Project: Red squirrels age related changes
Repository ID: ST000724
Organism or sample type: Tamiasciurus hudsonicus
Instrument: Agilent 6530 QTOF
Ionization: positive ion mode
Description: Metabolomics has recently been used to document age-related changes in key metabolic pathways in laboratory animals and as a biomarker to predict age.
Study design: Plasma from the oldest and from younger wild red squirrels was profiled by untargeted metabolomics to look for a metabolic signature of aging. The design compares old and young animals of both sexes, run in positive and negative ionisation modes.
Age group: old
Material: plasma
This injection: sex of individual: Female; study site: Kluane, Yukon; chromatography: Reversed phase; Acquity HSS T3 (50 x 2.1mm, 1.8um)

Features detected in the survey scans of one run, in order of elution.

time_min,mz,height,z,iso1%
3.95,137.060,9.8e3,1,13
3.97,118.086,4.6e3,-,-
3.98,115.075,4.9e3,-,-
4.00,304.103,5.0e3,-,-
4.00,163.017,4.6e3,-,-
4.03,272.136,4.7e3,-,-
4.03,158.082,9.5e3,1,16
4.03,180.063,8.8e3,-,-
4.04,83.050,5.1e3,1,10
4.07,416.254,1.2e4,1,31
4.09,183.530,4.8e3,2,21
4.10,163.020,7.9e3,2,20
4.11,304.110,8.8e3,-,-
4.15,244.154,2.6e4,1,14
4.18,458.225,5.4e3,1,21
4.18,214.051,1.2e4,-,-
4.18,192.069,1.1e4,1,12
4.18,181.083,9.2e3,-,-
4.18,144.066,3.9e3,-,-
4.21,60.082,4.8e3,-,-
4.22,188.071,7.2e3,-,-
4.28,236.128,1.1e4,-,-
4.33,137.060,7.4e3,-,-
4.33,224.096,5.8e3,-,-
4.33,246.077,4.3e3,1,17
4.37,249.157,6.0e3,1,16
4.38,227.176,6.1e3,-,-
4.40,160.097,4.6e3,-,-
4.41,187.106,3.8e3,-,-
4.42,265.192,7.2e3,1,23
4.42,261.144,5.0e3,1,18
4.43,211.061,4.4e3,-,-
4.45,182.079,5.3e3,-,-
4.46,157.084,6.4e3,-,-
4.48,226.017,4.2e3,-,-
4.48,205.097,4.1e3,-,-
4.49,146.061,8.4e3,-,-
4.50,208.631,7.0e3,2,32
4.50,210.045,5.9e3,-,-
4.51,175.034,4.1e3,-,-
4.52,225.103,6.6e3,1,21
4.52,195.064,4.3e3,-,-
4.56,206.046,6.8e3,-,-
4.56,223.066,6.6e3,-,-
4.57,245.046,1.3e4,-,-
4.58,298.097,1.4e4,1,20
4.58,225.118,3.8e3,-,-
4.62,259.202,4.4e3,1,18
4.68,248.118,6.6e3,-,-
4.69,151.073,8.1e3,-,-
4.71,155.069,6.5e3,-,-
4.72,261.144,2.6e4,1,15
4.72,158.003,4.8e3,-,-
4.73,169.083,5.6e3,1,16
4.75,169.046,5.0e3,-,-
4.75,129.056,4.1e3,-,-
4.77,132.019,3.9e3,-,-
4.78,166.051,9.3e3,-,-
4.78,282.181,7.1e3,-,-
4.81,273.217,4.9e3,-,-
4.83,414.239,7.7e3,1,26
4.83,185.079,6.9e3,-,-
4.84,216.159,5.0e3,1,14
4.88,337.091,6.1e3,1,20
4.89,153.054,9.0e3,1,12
4.89,279.207,4.4e3,1,18
4.89,210.044,6.4e3,-,-
4.89,226.017,5.2e3,-,-
4.93,397.073,4.0e3,1,27
4.93,224.029,3.9e3,-,-
4.94,381.106,9.6e3,1,19
4.94,155.013,6.4e3,1,7
4.94,162.055,5.2e3,-,-
4.96,261.132,2.2e4,1,11
4.96,239.148,7.1e3,-,-
4.97,261.041,1.4e4,-,-
5.00,366.126,1.4e4,1,25
5.01,183.099,5.6e3,1,20
5.06,190.050,5.5e3,-,-
5.13,234.134,1.1e4,1,15
5.13,256.116,5.3e3,-,-
5.14,275.139,7.4e3,1,23
5.14,416.254,5.1e3,1,29
5.18,167.069,4.4e3,-,-
5.19,188.093,9.7e3,-,-
5.20,197.078,3.8e3,-,-
5.22,280.155,3.8e3,-,-
5.26,259.088,7.3e3,-,-
5.27,84.960,1.0e4,-,-
5.30,182.985,5.0e3,-,-
5.35,287.103,5.0e3,1,16
5.40,182.993,3.9e3,-,-
5.41,172.106,3.8e3,-,-
5.42,256.200,6.7e3,-,-
5.43,416.263,1.4e4,1,26
5.46,225.088,9.3e3,-,-
5.47,93.055,1.2e4,1,7
5.47,273.077,4.1e3,-,-
5.47,274.085,3.9e3,-,-
5.49,138.063,1.7e4,-,-
5.49,206.058,7.4e3,-,-
5.49,141.067,8.1e3,-,-
5.50,120.054,1.6e4,-,-
5.53,227.099,4.8e3,1,25
5.54,190.153,4.0e3,-,-
5.56,245.169,4.9e3,1,28
5.67,455.157,1.1e4,1,22
5.67,155.073,9.6e3,1,8
5.67,115.080,6.9e3,-,-
5.67,69.074,4.3e3,-,-
5.68,61.012,4.1e3,-,-
5.69,287.165,5.6e3,-,-
5.73,118.087,3.9e3,-,-
5.76,137.034,6.9e3,-,-
5.76,232.036,4.4e3,-,-
5.77,409.140,1.2e4,1,26
5.77,116.520,8.3e3,-,-
5.84,274.072,6.1e3,-,-
5.85,252.089,1.1e4,-,-
5.88,143.071,1.1e4,-,-
5.88,125.061,8.8e3,-,-
5.90,514.256,5.2e3,-,-
5.92,260.162,6.5e3,1,15
5.94,212.092,5.1e3,-,-
5.94,190.109,4.8e3,-,-
6.00,195.092,4.3e3,1,16
6.13,305.158,2.5e4,1,14
6.13,283.177,9.6e3,1,17
6.13,300.201,4.0e3,1,16
6.15,270.172,6.5e3,-,-
6.15,158.005,4.3e3,-,-
6.19,215.139,4.0e3,-,-
6.19,211.142,4.0e3,-,-
6.22,317.219,4.6e3,-,-
6.23,227.090,9.2e3,1,17
6.39,260.185,4.3e3,-,-
6.40,129.091,8.0e3,-,-
6.41,83.087,5.4e3,-,-
6.41,111.081,4.1e3,1,11
6.44,203.140,9.6e3,-,-
6.45,137.061,2.4e4,1,9
6.45,255.076,1.6e4,1,13
6.45,398.190,5.0e3,-,-
6.45,130.068,3.9e3,1,18
6.46,209.080,2.0e4,1,11
6.46,169.086,1.9e4,1,12
6.46,113.027,4.1e3,-,-
6.47,300.181,6.3e3,-,-
6.47,155.071,5.9e3,1,11
6.49,213.077,4.6e3,-,-
6.50,114.128,7.1e3,1,9
6.50,380.173,4.1e3,1,24
6.51,385.128,5.8e3,1,25
6.53,227.091,4.8e3,1,18
6.54,187.097,7.6e3,-,-
6.59,167.069,4.4e3,1,13
6.62,273.086,6.3e3,-,-
6.66,88.040,5.3e3,-,-
6.67,107.049,5.9e3,1,12
6.68,189.055,3.8e3,-,-
6.71,232.155,1.4e4,1,15
6.74,369.133,7.6e3,1,25
6.74,329.140,6.1e3,1,30
6.74,208.133,6.0e3,-,-
6.74,364.177,5.1e3,1,25
6.79,139.112,1.2e4,1,11
6.81,216.160,5.6e3,-,-
6.81,576.290,4.0e3,1,34
6.82,243.135,9.4e3,1,19
6.83,446.227,5.6e3,1,35
6.83,265.117,3.9e3,-,-
6.84,446.231,5.6e3,1,35
6.84,258.171,9.5e3,1,16
6.89,194.081,4.1e3,-,-
6.89,216.065,3.8e3,-,-
6.90,183.064,6.6e3,-,-
6.93,274.182,1.6e4,-,-
6.94,238.144,7.2e3,-,-
6.94,302.208,8.1e3,1,21
6.97,225.083,4.2e3,-,-
6.98,128.107,9.5e3,-,-
6.98,255.128,7.0e3,-,-
6.98,156.103,5.7e3,-,-
6.99,196.095,1.6e4,-,-
6.99,174.113,1.4e4,1,11
6.99,275.165,7.0e3,-,-
7.03,216.065,5.4e3,-,-
7.06,165.056,3.8e3,-,-
7.12,215.137,1.2e4,-,-
7.15,327.203,8.8e3,-,-
7.16,349.184,2.6e4,1,15
7.16,344.229,7.9e3,1,19
7.19,297.139,8.4e3,1,21
7.21,241.105,4.4e3,-,-
7.22,126.978,4.4e3,-,-
7.23,332.206,4.2e3,-,-
7.30,358.181,5.1e3,1,33
7.31,246.171,1.5e4,-,-
7.34,156.102,2.2e4,1,11
7.34,86.097,8.0e3,1,9
